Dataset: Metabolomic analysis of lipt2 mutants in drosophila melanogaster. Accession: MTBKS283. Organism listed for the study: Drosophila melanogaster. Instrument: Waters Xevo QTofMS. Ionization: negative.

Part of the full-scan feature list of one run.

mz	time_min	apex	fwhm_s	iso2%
618.923	9.00	2.8e1	8	-
112.986	9.13	3.7e1	17	-
119.037	9.16	3.3e1	7	-
142.023	9.27	1.9e1	17	-
202.987	9.28	4.9e1	24	-
119.034	9.34	4.6e1	71	-
505.990	9.41	2.1e1	8	-
142.019	9.45	1.9e1	6	-
127.000	9.54	9.3e1	39	-
112.987	9.54	3.6e1	8	-
710.261	9.54	3.0e1	4	-
135.044	9.59	3.4e1	7	-
217.003	9.60	1.3e2	76	-
142.020	9.65	1.7e1	17	-
142.016	9.70	1.9e1	8	-
202.989	9.76	4.4e1	30	-
209.080	9.78	4.5e1	6	-
142.972	9.78	2.2e1	6	-
156.990	9.80	7.9e1	82	-
112.987	9.95	3.7e1	9	-
142.018	9.95	1.8e1	14	-
142.975	9.98	2.6e1	13	-
313.216	10.11	1.7e1	6	-
784.139	10.15	1.7e1	6	-
142.017	10.20	2.0e1	4	-
209.080	10.31	3.1e1	4	-
156.989	10.37	7.6e1	5	-
142.974	10.39	2.9e1	18	-
186.114	10.51	2.3e1	5	-
142.018	10.53	2.2e1	18	-
171.100	10.58	2.1e1	8	-
112.983	10.63	3.5e1	6	-
217.003	10.64	1.2e2	59	-
202.987	10.64	4.9e1	67	-
766.109	10.68	3.6e1	6	-
535.076	10.71	7.6e1	5	-
142.975	10.79	2.8e1	14	-
142.022	10.79	1.9e1	9	-
202.985	10.93	3.8e1	8	-
142.977	10.94	2.7e1	8	-
212.979	10.96	8.0e1	7	-
168.989	10.98	8.9e1	7	-
142.973	11.09	2.5e1	8	-
397.308	11.20	2.4e1	8	-
202.986	11.21	2.8e1	13	-
239.072	11.21	2.4e1	6	-
383.286	11.21	2.1e1	6	-
808.119	11.24	7.0e1	4	-
142.018	11.28	2.7e1	18	-
887.404	11.30	6.6e1	5	-
119.034	11.34	5.2e1	141	-
159.101	11.35	2.6e2	6	-
142.973	11.37	3.5e1	21	-
217.003	11.43	7.6e1	6	-
112.985	11.52	5.2e1	119	-
201.111	11.52	3.3e1	6	-
229.140	11.56	2.8e1	6	-
142.976	11.56	2.4e1	8	-
112.985	11.63	6.0e1	31	-
142.016	11.67	2.2e1	5	-
217.003	11.73	5.8e1	20	-
142.020	11.84	2.2e1	32	-
156.101	11.85	2.9e1	6	-
202.990	11.87	1.9e1	15	-
142.016	12.14	2.3e1	4	-
142.972	12.19	3.9e1	23	-
142.976	12.25	2.8e1	6	-
415.161	12.26	1.8e2	4	-
401.146	12.26	1.3e2	5	-
402.155	12.26	2.4e1	6	-
391.112	12.27	4.8e1	4	-
391.119	12.28	4.3e1	7	-
217.002	12.30	4.4e1	17	-
216.998	12.33	3.3e1	8	-
142.020	12.41	2.4e1	31	-
142.022	12.42	2.1e1	7	-
142.022	12.53	2.4e1	5	-
226.143	12.69	1.4e2	3	-
73.030	12.69	5.0e1	4	-
156.101	12.70	1.9e1	4	-
273.055	12.71	1.5e2	4	-
218.987	12.72	3.4e1	4	-
217.003	12.74	3.0e1	24	-
242.143	12.74	2.1e1	7	-
435.106	12.79	1.2e2	5	-
266.989	12.91	2.4e1	6	-
217.001	12.91	1.7e1	11	-
185.117	12.99	7.4e1	4	-
185.122	13.00	4.5e1	4	-
209.087	13.05	2.6e1	4	-
217.003	13.09	2.2e1	13	-
142.977	13.10	3.1e1	9	-
267.102	13.11	1.6e2	6	-
96.969	13.12	3.5e1	5	-
156.990	13.13	9.7e1	186	-
142.975	13.13	2.9e1	41	-
142.020	13.24	2.7e1	33	-
142.976	13.31	3.2e1	10	-
143.107	13.32	6.8e1	6	-
182.989	13.38	2.1e1	15	-
253.142	13.42	3.8e1	4	-
177.090	13.48	2.3e1	5	-
142.023	13.49	2.3e1	5	-
142.977	13.55	3.4e1	13	-
156.990	13.56	7.9e1	34	-
187.133	13.72	1.7e3	4	-
255.123	13.72	5.5e1	6	-
143.106	13.73	4.9e1	4	-
142.019	13.76	3.1e1	32	-
193.086	13.81	1.9e3	4	2
193.335	13.81	6.4e1	3	-
239.060	13.89	1.7e2	3	-
119.034	13.90	5.6e1	119	-
387.195	13.90	4.4e1	5	-
142.977	13.93	2.5e1	9	-
297.047	13.93	2.0e1	6	-
397.307	13.94	2.9e2	4	-
383.292	13.95	3.1e2	6	-
373.263	13.95	2.8e2	6	33
329.233	13.96	7.5e1	6	-
300.182	13.97	1.2e2	4	-
301.189	13.97	2.3e1	4	-
297.217	14.00	4.9e1	6	-
142.022	14.00	3.0e1	13	-
381.183	14.08	1.9e1	8	-
381.190	14.09	2.0e1	3	-
89.026	14.09	1.9e1	8	-
213.151	14.10	3.7e2	4	-
119.035	14.10	4.9e1	43	-
157.122	14.12	2.4e2	3	-
449.151	14.12	9.0e1	3	-
329.232	14.12	5.7e1	4	-
326.199	14.14	1.0e2	4	-
575.102	14.15	2.9e1	7	-
89.024	14.15	2.2e1	13	-
327.210	14.15	2.1e1	8	-
412.967	14.16	5.5e1	4	-
368.979	14.16	3.2e1	4	-
473.220	14.17	8.0e2	4	6
565.084	14.17	2.9e1	5	-
449.160	14.18	2.1e2	4	-
371.245	14.19	1.4e2	5	-
282.210	14.22	5.6e1	4	-
328.212	14.25	5.0e3	3	4
657.437	14.25	6.8e2	3	-
679.421	14.25	5.9e1	4	-
681.434	14.25	4.5e1	3	-
418.972	14.26	8.4e1	3	-
396.204	14.26	5.6e1	3	-
445.197	14.26	3.6e1	4	-
183.136	14.26	2.9e1	6	-
315.204	14.28	1.0e2	3	-
421.153	14.28	6.4e1	3	-
375.265	14.28	1.7e1	3	-
171.139	14.29	2.5e2	5	-
313.079	14.29	1.1e2	3	-
387.276	14.29	3.0e1	2	-
142.018	14.29	2.7e1	13	-
411.323	14.29	2.4e1	3	-
286.205	14.29	2.3e1	3	-
456.971	14.29	1.8e1	2	-
420.294	14.31	4.2e1	3	-
233.156	14.31	2.7e1	3	-
354.229	14.33	2.1e3	3	4
340.213	14.35	2.7e2	4	-
462.299	14.36	4.7e1	3	-
486.346	14.36	2.5e1	3	-
315.255	14.37	1.5e2	4	-
362.248	14.37	1.3e2	4	-
269.211	14.37	2.9e1	15	-
380.244	14.38	1.4e2	6	-
197.156	14.38	3.7e1	4	-
271.229	14.38	2.9e1	7	-
265.148	14.40	1.6e2	5	-
128.952	14.40	2.0e1	10	-
356.244	14.42	4.1e3	3	-
357.253	14.42	1.0e3	3	-
713.500	14.42	4.3e2	2	-
456.172	14.42	3.1e2	4	-
442.158	14.43	8.7e1	4	-
424.233	14.43	6.2e1	3	-
134.896	14.43	3.1e1	3	-
342.229	14.44	2.6e3	5	4
297.245	14.45	1.1e3	3	-
593.278	14.45	5.4e1	4	-
739.513	14.45	5.2e1	2	-
432.310	14.45	1.9e1	4	-
334.221	14.45	1.6e1	3	-
382.262	14.46	1.2e3	3	-
311.173	14.46	6.0e1	4	-
182.988	14.46	4.2e1	51	-
765.541	14.46	4.2e1	4	-
142.017	14.46	3.0e1	7	-
464.262	14.46	1.8e1	3	-
569.277	14.47	1.3e2	3	-
370.262	14.47	7.3e1	4	-
132.946	14.47	2.7e1	5	-
353.202	14.49	6.5e1	3	-
248.975	14.49	2.2e1	4	-
199.169	14.50	2.9e3	3	-
